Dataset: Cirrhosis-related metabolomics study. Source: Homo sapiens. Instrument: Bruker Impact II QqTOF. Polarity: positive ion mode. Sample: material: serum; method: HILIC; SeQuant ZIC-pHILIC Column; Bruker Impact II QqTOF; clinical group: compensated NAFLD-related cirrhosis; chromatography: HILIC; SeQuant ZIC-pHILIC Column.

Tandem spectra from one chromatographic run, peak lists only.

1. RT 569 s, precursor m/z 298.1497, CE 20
72.0807|538 73.0842|22 118.0863|999 119.0898|54 136.0760|37 165.0544|32 182.0810|50

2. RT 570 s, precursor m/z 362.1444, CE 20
119.0490|30 123.0442|63 136.0755|406 137.0790|32 147.0436|33 165.0543|402 166.0578|34 182.0807|999 183.0842|102

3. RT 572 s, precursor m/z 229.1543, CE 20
70.0652|75 72.0807|21 85.0284|52 86.0714|25 114.0662|999 115.0697|77 142.0862|73 229.1543|138

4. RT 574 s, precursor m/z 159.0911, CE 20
83.0490|59 85.0282|520 101.0595|144 102.0912|500 103.0389|999

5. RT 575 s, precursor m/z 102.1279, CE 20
74.0958|54 102.1278|999

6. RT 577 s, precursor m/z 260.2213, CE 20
85.0281|49 86.0963|213 88.0755|61 98.9844|41 104.1073|999 105.1111|106 124.9994|347 132.0772|150 184.0721|130 242.2103|41 246.2061|41 258.1097|236 260.2223|128

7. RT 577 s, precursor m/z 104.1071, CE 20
102.1286|9 104.1072|999

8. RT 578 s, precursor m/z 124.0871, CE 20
122.0960|999 124.0876|502

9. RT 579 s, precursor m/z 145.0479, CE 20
85.0280|999

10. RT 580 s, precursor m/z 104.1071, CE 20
104.1072|999

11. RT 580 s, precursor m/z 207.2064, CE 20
104.1073|999 105.1110|62

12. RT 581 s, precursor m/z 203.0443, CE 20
85.0282|192 104.1073|999 118.0652|317 119.0188|154 123.0810|151 146.0602|365 188.0697|353

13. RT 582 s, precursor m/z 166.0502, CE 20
74.0232|999 120.0815|829

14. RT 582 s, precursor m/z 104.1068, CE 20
104.1071|999

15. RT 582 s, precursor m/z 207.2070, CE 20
104.1073|999 105.1108|59

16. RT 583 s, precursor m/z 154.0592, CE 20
88.0389|999

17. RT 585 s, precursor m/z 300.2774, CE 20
72.0802|593 118.0872|999 298.3481|758 300.2784|873

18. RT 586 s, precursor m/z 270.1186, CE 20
90.0550|999 91.0587|54

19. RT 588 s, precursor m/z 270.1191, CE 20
90.0547|999 91.0584|40

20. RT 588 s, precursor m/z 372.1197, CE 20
166.0531|538 192.0546|999

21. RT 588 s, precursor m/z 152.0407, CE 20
88.0387|999

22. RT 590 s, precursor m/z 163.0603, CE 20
74.0236|999 75.0266|184 85.0283|300 102.0553|313 102.0912|189 103.0390|510 120.0801|115 149.0260|138

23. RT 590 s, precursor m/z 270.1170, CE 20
90.0548|999 91.0584|37

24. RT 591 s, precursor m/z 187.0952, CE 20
84.0805|999 123.0810|277 129.1014|298

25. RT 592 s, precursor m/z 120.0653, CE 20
74.0599|999

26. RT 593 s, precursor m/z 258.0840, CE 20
90.0551|999 104.1069|735

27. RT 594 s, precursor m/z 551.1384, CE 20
263.0652|999

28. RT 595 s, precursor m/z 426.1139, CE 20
90.0548|999 91.0586|48 169.0360|44 313.2726|71 393.2370|73

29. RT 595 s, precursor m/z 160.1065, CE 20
85.0285|658 102.0921|455 103.0387|999

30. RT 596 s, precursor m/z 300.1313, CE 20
74.0599|262 102.0550|184 120.0655|999 121.0685|51
